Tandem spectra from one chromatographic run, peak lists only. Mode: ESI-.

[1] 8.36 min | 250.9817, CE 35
big peaks (above 30% of base peak): [68.9953	112.9850]
small peaks (below 10%): [90.1220	106.0943	113.0517	178.9835]

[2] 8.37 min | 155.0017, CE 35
big peaks (above 30% of base peak): [59.0134]
small peaks (below 10%): [76.9697]

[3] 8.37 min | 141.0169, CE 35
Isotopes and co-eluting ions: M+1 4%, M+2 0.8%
big peaks (above 30% of base peak): [59.0134	60.0168]
small peaks (below 10%): [41.9981	61.9881	103.0675	109.9136]

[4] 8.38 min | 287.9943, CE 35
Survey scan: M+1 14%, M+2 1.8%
big peaks (above 30% of base peak): [59.0134]
small peaks (below 10%): [68.9954	112.9851	143.9513	203.9724	227.9724]

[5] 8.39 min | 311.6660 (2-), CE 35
big peaks (above 30% of base peak): [74.0243	274.8798	275.8792	311.6651]
mid-size peaks (10-30%): [75.0083	85.0290	183.0113	232.9237	292.8904	293.8904]

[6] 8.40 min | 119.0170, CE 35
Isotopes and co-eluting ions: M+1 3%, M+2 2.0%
big peaks (above 30% of base peak): [59.0134]

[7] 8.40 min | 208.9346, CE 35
big peaks (above 30% of base peak): [68.9953	112.9850]
mid-size peaks (10-30%): [59.0134]
small peaks (below 10%): [44.9979	60.9392	85.0704	87.0085	127.0514	154.9470]

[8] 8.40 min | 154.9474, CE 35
big peaks (above 30% of base peak): [59.0134]
small peaks (below 10%): [76.9696	154.9467]

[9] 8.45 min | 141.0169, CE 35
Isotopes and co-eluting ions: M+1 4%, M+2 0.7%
big peaks (above 30% of base peak): [59.0134]

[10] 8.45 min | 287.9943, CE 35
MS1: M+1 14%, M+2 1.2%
big peaks (above 30% of base peak): [59.0134]
small peaks (below 10%): [68.9954	112.9850	125.9412	143.9513	185.9617	203.9722	227.9726]

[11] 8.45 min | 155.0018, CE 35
big peaks (above 30% of base peak): [59.0134]
small peaks (below 10%): [76.9696]

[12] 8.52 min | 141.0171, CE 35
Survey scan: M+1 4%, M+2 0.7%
big peaks (above 30% of base peak): [59.0134]

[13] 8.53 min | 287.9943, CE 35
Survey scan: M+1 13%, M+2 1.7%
big peaks (above 30% of base peak): [59.0134]
small peaks (below 10%): [68.9954	104.0348	112.9852	143.9514	145.0613	185.9621	203.9723	227.9724]

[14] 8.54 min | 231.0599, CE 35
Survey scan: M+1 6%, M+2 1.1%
big peaks (above 30% of base peak): [74.0243	104.0348]

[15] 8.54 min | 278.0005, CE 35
big peaks (above 30% of base peak): [74.0243	104.0348]

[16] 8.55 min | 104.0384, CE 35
big peaks (above 30% of base peak): [74.0243]
mid-size peaks (10-30%): [104.0348]
small peaks (below 10%): [72.0087]

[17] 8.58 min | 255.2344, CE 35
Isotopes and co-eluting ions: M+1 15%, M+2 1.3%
big peaks (above 30% of base peak): [255.2327]
mid-size peaks (10-30%): [154.9471]
small peaks (below 10%): [45.9163	48.9357	48.9373	61.9880	112.1496	172.9576]

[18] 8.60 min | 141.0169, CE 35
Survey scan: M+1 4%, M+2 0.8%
big peaks (above 30% of base peak): [59.0134]

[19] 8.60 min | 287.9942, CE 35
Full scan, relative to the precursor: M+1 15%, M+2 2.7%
big peaks (above 30% of base peak): [59.0134]
small peaks (below 10%): [68.9953	112.9850	125.9410	143.9512	185.9617	203.9722	227.9726]

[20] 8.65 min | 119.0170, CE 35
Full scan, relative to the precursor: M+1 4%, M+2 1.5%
big peaks (above 30% of base peak): [59.0134]

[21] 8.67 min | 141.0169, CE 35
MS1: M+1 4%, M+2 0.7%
big peaks (above 30% of base peak): [59.0134]

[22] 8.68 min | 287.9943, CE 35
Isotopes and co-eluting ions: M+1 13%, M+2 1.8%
big peaks (above 30% of base peak): [59.0134]
small peaks (below 10%): [68.9953	112.9851	125.9408	143.9514	185.9622	203.9723	227.9731]

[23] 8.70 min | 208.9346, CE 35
big peaks (above 30% of base peak): [68.9953]
mid-size peaks (10-30%): [112.9851]
small peaks (below 10%): [44.9978	59.0135	94.0969	154.9476]

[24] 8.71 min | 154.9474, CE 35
big peaks (above 30% of base peak): [59.0134]
small peaks (below 10%): [76.9696	154.9467]

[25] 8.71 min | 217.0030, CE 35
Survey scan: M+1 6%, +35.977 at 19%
big peaks (above 30% of base peak): [59.0134]
small peaks (below 10%): [68.9565	90.0734	124.8731	132.9814	167.8116	174.9918	190.8096	217.0034]

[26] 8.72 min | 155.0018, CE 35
big peaks (above 30% of base peak): [59.0134]
small peaks (below 10%): [76.9696]

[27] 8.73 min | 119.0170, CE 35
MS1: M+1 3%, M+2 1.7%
big peaks (above 30% of base peak): [59.0134]

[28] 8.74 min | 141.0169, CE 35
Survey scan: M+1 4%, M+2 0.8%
big peaks (above 30% of base peak): [59.0134]

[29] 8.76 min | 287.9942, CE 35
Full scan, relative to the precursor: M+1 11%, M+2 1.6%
big peaks (above 30% of base peak): [59.0134]
small peaks (below 10%): [68.9953	112.9850	112.9892	143.9514	185.9622	203.9716	215.9132	227.9723	233.9236]

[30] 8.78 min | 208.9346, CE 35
big peaks (above 30% of base peak): [68.9953]
mid-size peaks (10-30%): [112.9850]
small peaks (below 10%): [44.9978	48.0372	59.0134	118.9752	146.0173	197.8416]

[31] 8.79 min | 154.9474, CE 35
big peaks (above 30% of base peak): [59.0134]
small peaks (below 10%): [76.9696	93.0453	94.0487	154.9468]

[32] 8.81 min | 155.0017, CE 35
big peaks (above 30% of base peak): [59.0134]
small peaks (below 10%): [76.9696	94.0487]

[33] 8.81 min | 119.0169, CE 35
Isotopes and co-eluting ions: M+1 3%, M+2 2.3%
big peaks (above 30% of base peak): [59.0134]

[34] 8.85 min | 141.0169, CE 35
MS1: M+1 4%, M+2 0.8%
big peaks (above 30% of base peak): [59.0134]

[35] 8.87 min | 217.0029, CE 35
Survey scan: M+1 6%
big peaks (above 30% of base peak): [59.0134]
small peaks (below 10%): [57.0343	61.9879	89.0209	132.9813	174.9916	217.0025]

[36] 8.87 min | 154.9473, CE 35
big peaks (above 30% of base peak): [59.0135]
small peaks (below 10%): [67.0298	76.9696	81.0454	93.0454	94.0487	154.9468]

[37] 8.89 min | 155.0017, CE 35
big peaks (above 30% of base peak): [59.0134]
small peaks (below 10%): [76.9696	94.0487]

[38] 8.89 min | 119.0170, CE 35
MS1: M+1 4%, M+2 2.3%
big peaks (above 30% of base peak): [59.0134]

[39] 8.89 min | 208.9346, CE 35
big peaks (above 30% of base peak): [68.9954]
mid-size peaks (10-30%): [112.9851]
small peaks (below 10%): [59.0135	64.9888]

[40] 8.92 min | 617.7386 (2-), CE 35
big peaks (above 30% of base peak): [617.7368]
mid-size peaks (10-30%): [265.1303	283.1409	397.1839	479.1935	608.7327]
small peaks (below 10%): [127.0512	164.0716	184.0727	609.2312]

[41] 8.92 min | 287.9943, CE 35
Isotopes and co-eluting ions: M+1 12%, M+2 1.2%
big peaks (above 30% of base peak): [59.0134]
small peaks (below 10%): [143.9513	203.9722	227.9725]

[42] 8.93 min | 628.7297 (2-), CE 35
big peaks (above 30% of base peak): [628.7271]
mid-size peaks (10-30%): [265.1299	283.1403	397.1834	501.1747	619.7223]
small peaks (below 10%): [444.1536	620.2216	745.2440	842.2593]

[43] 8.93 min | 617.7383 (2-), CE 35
big peaks (above 30% of base peak): [265.1299	283.1402	397.1832	609.2323	609.7321]
mid-size peaks (10-30%): [127.0509	184.0723	284.1433	479.1925	480.1954]

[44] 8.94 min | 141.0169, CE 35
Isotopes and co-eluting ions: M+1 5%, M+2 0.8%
big peaks (above 30% of base peak): [59.0134]

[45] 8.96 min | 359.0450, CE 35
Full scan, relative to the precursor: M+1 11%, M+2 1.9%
big peaks (above 30% of base peak): [168.0271]
mid-size peaks (10-30%): [100.0399]
small peaks (below 10%): [140.0323	142.0480	150.0168	359.0439]

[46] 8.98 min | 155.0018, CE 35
big peaks (above 30% of base peak): [59.0134]
small peaks (below 10%): [76.9696	94.0487]

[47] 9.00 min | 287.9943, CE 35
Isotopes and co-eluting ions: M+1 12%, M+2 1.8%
big peaks (above 30% of base peak): [59.0134]
small peaks (below 10%): [68.9954	78.9586	96.9598	96.9693	112.9852	125.9408	143.9514	168.0271	203.9723]

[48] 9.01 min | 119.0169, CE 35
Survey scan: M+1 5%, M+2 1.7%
big peaks (above 30% of base peak): [59.0134]

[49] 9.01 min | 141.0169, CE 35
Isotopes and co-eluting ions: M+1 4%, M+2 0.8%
big peaks (above 30% of base peak): [59.0134]

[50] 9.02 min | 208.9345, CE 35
big peaks (above 30% of base peak): [68.9953]
mid-size peaks (10-30%): [112.9850]
small peaks (below 10%): [41.0029	59.0136	62.0580	125.0326	169.1512]

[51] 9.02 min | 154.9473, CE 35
big peaks (above 30% of base peak): [59.0134]
small peaks (below 10%): [67.0298	76.9696	81.0454	93.0453	94.0487	154.9468]

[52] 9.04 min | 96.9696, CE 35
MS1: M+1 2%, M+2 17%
big peaks (above 30% of base peak): [78.9586]
mid-size peaks (10-30%): [76.9696]
small peaks (below 10%): [79.9570	94.9801	96.9691]

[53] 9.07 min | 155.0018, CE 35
big peaks (above 30% of base peak): [59.0135]
small peaks (below 10%): [76.9697	94.0487]

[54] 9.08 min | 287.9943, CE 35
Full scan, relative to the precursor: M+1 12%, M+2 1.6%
big peaks (above 30% of base peak): [59.0134]
small peaks (below 10%): [78.9586	88.0400	96.9695	143.9514	203.9724	227.9726]

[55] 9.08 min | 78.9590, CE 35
big peaks (above 30% of base peak): [78.9587]
small peaks (below 10%): [40.8972	42.0669	42.7963	47.6054	56.0122	60.0169	64.7323	64.7969]

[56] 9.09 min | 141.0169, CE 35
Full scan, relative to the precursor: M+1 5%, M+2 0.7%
big peaks (above 30% of base peak): [59.0134]

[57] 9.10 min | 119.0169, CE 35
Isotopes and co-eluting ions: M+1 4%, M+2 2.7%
big peaks (above 30% of base peak): [59.0134]

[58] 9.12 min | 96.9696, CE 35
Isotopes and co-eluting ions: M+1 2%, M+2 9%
big peaks (above 30% of base peak): [78.9586]
mid-size peaks (10-30%): [76.9696]
small peaks (below 10%): [79.9569	94.9801	96.9691]

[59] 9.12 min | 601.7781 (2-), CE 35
big peaks (above 30% of base peak): [601.7754]
mid-size peaks (10-30%): [166.0616	184.0721	592.7702]
small peaks (below 10%): [96.9692	202.0826	491.2250	554.2678	593.2722	983.4553]

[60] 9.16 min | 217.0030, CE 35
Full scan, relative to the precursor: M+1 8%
big peaks (above 30% of base peak): [59.0135]
mid-size peaks (10-30%): [78.9586]
small peaks (below 10%): [61.9880	88.0402	96.9692	174.9918	217.0023]

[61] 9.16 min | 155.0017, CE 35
big peaks (above 30% of base peak): [59.0134]
small peaks (below 10%): [76.9697	94.0487]

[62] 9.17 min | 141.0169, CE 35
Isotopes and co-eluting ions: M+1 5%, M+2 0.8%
big peaks (above 30% of base peak): [59.0134]

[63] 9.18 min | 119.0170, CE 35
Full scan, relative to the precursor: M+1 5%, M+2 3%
big peaks (above 30% of base peak): [59.0134]

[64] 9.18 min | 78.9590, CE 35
big peaks (above 30% of base peak): [78.9586]
mid-size peaks (10-30%): [47.8835	60.0169]
small peaks (below 10%): [56.2513]

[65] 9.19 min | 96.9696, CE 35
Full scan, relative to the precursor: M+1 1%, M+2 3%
big peaks (above 30% of base peak): [78.9586]
small peaks (below 10%): [76.9696	79.9569	94.9801	96.9692]

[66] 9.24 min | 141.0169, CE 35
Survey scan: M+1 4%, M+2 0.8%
big peaks (above 30% of base peak): [59.0134]

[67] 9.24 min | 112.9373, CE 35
big peaks (above 30% of base peak): [68.9954]
small peaks (below 10%): [48.9749	79.9570	112.9367]

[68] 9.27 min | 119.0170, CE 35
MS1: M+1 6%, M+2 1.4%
big peaks (above 30% of base peak): [59.0134]

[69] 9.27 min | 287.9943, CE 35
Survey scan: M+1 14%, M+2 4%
big peaks (above 30% of base peak): [59.0134]
small peaks (below 10%): [83.9305	125.9412	143.9514	185.9622	203.9724]

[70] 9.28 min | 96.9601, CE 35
big peaks (above 30% of base peak): [79.9569	96.9596]
mid-size peaks (10-30%): [78.9586]
small peaks (below 10%): [76.9696]

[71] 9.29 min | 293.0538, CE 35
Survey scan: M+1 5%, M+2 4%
big peaks (above 30% of base peak): [96.9596]
small peaks (below 10%): [71.0136	131.0820	136.0888	192.1148	193.1593	220.1459	221.1539	236.1044]

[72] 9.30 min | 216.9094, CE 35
big peaks (above 30% of base peak): [96.9596]
small peaks (below 10%): [59.0134]

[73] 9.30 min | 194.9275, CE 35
big peaks (above 30% of base peak): [96.9596]
mid-size peaks (10-30%): [88.0479	89.0209	113.0208	114.0270]
small peaks (below 10%): [60.0530	61.0593	88.0146	89.0542	112.0145]

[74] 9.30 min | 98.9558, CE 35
big peaks (above 30% of base peak): [81.9527	98.9554]
small peaks (below 10%): [78.9653	79.9569	81.9612]

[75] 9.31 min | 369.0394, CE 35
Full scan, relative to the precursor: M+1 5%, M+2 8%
big peaks (above 30% of base peak): [96.9596]
mid-size peaks (10-30%): [194.9267]

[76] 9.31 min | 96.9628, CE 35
big peaks (above 30% of base peak): [79.9570	96.9596]
small peaks (below 10%): [78.9587]

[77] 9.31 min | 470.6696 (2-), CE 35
big peaks (above 30% of base peak): [128.0347	141.0663	185.0561	265.1295	283.1400	397.1831	461.6627	470.6676]
mid-size peaks (10-30%): [452.6575	462.1633]

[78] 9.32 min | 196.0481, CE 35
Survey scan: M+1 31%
big peaks (above 30% of base peak): [96.9596	97.9590	98.9554	114.0241]
mid-size peaks (10-30%): [88.0146	89.0209	89.0512	90.0242	113.0179	115.0304]

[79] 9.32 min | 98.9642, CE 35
big peaks (above 30% of base peak): [81.9527	98.9638]
small peaks (below 10%): [41.0029	41.9982	78.9654	79.9569]

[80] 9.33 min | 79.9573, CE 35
big peaks (above 30% of base peak): [41.6157	41.6778	46.4134	46.6132	48.1873	50.9746	51.7098	52.6248	72.0260	79.9570]

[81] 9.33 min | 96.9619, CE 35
big peaks (above 30% of base peak): [79.9569	96.9596]
small peaks (below 10%): [78.9587]

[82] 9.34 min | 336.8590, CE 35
big peaks (above 30% of base peak): [96.9596]
mid-size peaks (10-30%): [216.9085]
small peaks (below 10%): [131.0820	173.1038]

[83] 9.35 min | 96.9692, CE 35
big peaks (above 30% of base peak): [78.9586	79.9569]
small peaks (below 10%): [76.9696]

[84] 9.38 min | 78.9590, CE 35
big peaks (above 30% of base peak): [78.9586]
mid-size peaks (10-30%): [50.7284	51.2782	60.0169	62.9638]
small peaks (below 10%): [40.6985	62.9947	66.3386	67.0167	73.7754]

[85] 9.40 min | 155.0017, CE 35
big peaks (above 30% of base peak): [59.0134]
small peaks (below 10%): [76.9696	93.0453	94.0487]

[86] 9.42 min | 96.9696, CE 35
big peaks (above 30% of base peak): [78.9586	79.9569]
small peaks (below 10%): [76.9696	94.9800]

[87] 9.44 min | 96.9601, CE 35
big peaks (above 30% of base peak): [78.9586	79.9569	96.9596]
small peaks (below 10%): [41.9981	76.9696	94.9801]

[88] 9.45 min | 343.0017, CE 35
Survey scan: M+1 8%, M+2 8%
big peaks (above 30% of base peak): [64.9521	141.9938	173.9658	260.9974]
mid-size peaks (10-30%): [63.9443	68.9954	86.9340	112.9851]
small peaks (below 10%): [74.0066	283.2633]

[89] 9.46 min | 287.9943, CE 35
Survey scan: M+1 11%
big peaks (above 30% of base peak): [59.0134]
small peaks (below 10%): [68.9955	77.8913	112.9854	143.0809	143.9518	163.9335	215.8364	238.1399]

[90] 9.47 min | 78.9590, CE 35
big peaks (above 30% of base peak): [78.9586]
mid-size peaks (10-30%): [50.7281	57.2632	60.0170	61.0177]
small peaks (below 10%): [41.6611	41.7074	41.7379	50.4595	50.7310]

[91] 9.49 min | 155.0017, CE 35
big peaks (above 30% of base peak): [59.0134]
small peaks (below 10%): [76.9696]

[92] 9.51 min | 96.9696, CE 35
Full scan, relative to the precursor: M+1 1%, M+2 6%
big peaks (above 30% of base peak): [78.9586]
mid-size peaks (10-30%): [79.9569]
small peaks (below 10%): [76.9696	94.9802	96.9691]

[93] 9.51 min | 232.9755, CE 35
big peaks (above 30% of base peak): [59.0135	154.9468]
small peaks (below 10%): [47.9426	51.9494	60.0170	76.9697	96.9596	121.9614	172.9573	214.9134]

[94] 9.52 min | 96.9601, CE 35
big peaks (above 30% of base peak): [78.9586]
mid-size peaks (10-30%): [79.9569	96.9596]
small peaks (below 10%): [41.9981	76.9696	94.9802]

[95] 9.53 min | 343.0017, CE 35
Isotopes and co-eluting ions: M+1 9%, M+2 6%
big peaks (above 30% of base peak): [64.9521	86.9340	141.9938	173.9658	260.9976]
mid-size peaks (10-30%): [59.0135	63.9443	68.9954	78.9586	112.9851]

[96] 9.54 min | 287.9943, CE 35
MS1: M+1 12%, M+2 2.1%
big peaks (above 30% of base peak): [59.0134]
small peaks (below 10%): [68.9953	92.8680	163.0730]

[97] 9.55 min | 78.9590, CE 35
big peaks (above 30% of base peak): [78.9586]
mid-size peaks (10-30%): [44.4714	47.7514	52.9531	60.0169	62.6875	76.5199]
small peaks (below 10%): [59.5394	74.5495	76.2122]

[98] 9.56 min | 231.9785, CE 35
big peaks (above 30% of base peak): [59.0135]
small peaks (below 10%): [48.4581	50.7283	52.7134	81.2401	95.6168	152.6125	160.3321	167.7353	178.2954]

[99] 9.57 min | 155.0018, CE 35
big peaks (above 30% of base peak): [59.0134]
small peaks (below 10%): [76.9696]

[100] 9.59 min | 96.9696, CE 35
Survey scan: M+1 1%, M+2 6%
big peaks (above 30% of base peak): [78.9586]
small peaks (below 10%): [76.9696	79.9569	94.9801	96.9691]

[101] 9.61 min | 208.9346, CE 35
big peaks (above 30% of base peak): [68.9954]
mid-size peaks (10-30%): [112.9851]
small peaks (below 10%): [50.0636	59.0134	74.0910	75.0084	78.9587	83.9296	89.0239	96.9693]

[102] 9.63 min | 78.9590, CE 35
big peaks (above 30% of base peak): [78.9586]
mid-size peaks (10-30%): [68.7621]
small peaks (below 10%): [40.1767	41.4334	46.8162	60.0169	77.1453]

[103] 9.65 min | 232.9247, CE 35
big peaks (above 30% of base peak): [59.0134]
mid-size peaks (10-30%): [154.9468]
small peaks (below 10%): [76.9696	172.9572	214.9134	232.9246]

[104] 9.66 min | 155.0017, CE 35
big peaks (above 30% of base peak): [59.0134]
small peaks (below 10%): [76.9697]

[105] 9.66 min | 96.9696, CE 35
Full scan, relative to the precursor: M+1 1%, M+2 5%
big peaks (above 30% of base peak): [78.9586]
small peaks (below 10%): [76.9696	79.9569	94.9801	96.9691]

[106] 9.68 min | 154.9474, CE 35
big peaks (above 30% of base peak): [59.0134]
small peaks (below 10%): [76.9697]

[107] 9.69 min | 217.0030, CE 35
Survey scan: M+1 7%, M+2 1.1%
big peaks (above 30% of base peak): [59.0134]
small peaks (below 10%): [78.9586	89.0208	96.9597	96.9692	132.9813	174.9916	217.0023]

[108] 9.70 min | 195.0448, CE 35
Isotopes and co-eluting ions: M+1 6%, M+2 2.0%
big peaks (above 30% of base peak): [88.0146	88.0479	89.0209	112.0145	113.0208	114.0270]
mid-size peaks (10-30%): [60.0530	61.0593	87.0416	89.0542]

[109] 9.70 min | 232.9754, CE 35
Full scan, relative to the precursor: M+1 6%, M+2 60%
big peaks (above 30% of base peak): [59.0134]
small peaks (below 10%): [76.9697	154.9467	172.9575	188.9851	214.9134]

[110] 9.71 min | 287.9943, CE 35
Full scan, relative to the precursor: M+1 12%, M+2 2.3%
big peaks (above 30% of base peak): [59.0134]
small peaks (below 10%): [81.6705	124.6564	143.9515	149.6019	149.6145	149.6237	149.6339	149.6451	178.2976]

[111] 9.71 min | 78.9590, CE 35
big peaks (above 30% of base peak): [78.9586]
mid-size peaks (10-30%): [41.0534	43.9794	48.9711	50.7283	52.8501	59.0135	60.0169]

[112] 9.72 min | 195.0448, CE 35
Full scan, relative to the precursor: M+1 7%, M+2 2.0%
big peaks (above 30% of base peak): [88.0148	89.0182	89.0208	89.0513	90.0241	90.0576	113.0176	114.0241	115.0304]
mid-size peaks (10-30%): [60.0530]

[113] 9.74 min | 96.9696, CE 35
big peaks (above 30% of base peak): [78.9586]
small peaks (below 10%): [41.9982	76.9696	79.9569	96.9691]

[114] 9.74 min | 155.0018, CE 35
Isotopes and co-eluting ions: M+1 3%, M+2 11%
big peaks (above 30% of base peak): [59.0134]
small peaks (below 10%): [76.9697]

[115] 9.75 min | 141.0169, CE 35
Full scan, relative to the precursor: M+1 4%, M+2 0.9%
big peaks (above 30% of base peak): [59.0134]

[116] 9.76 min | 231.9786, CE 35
big peaks (above 30% of base peak): [59.0134]
small peaks (below 10%): [56.8984	57.0156	58.9331	59.9832	137.9568	162.8000	197.0982]

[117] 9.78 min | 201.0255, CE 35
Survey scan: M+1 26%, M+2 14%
big peaks (above 30% of base peak): [59.0134]
mid-size peaks (10-30%): [60.0168]

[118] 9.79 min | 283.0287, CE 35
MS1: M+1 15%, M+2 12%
big peaks (above 30% of base peak): [59.0134]
mid-size peaks (10-30%): [201.0247]
small peaks (below 10%): [157.0350	159.0146]

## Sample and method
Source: Homo sapiens
Mass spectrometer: Thermo Orbitrap Fusion Lumos Tribrid
Treatment: CD19 CAR T cell therapy
Method: HILIC negative
Clinical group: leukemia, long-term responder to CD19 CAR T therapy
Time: day 28 after CAR T infusion
Material: bone marrow serum
This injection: outcome: Long-term responders
Study: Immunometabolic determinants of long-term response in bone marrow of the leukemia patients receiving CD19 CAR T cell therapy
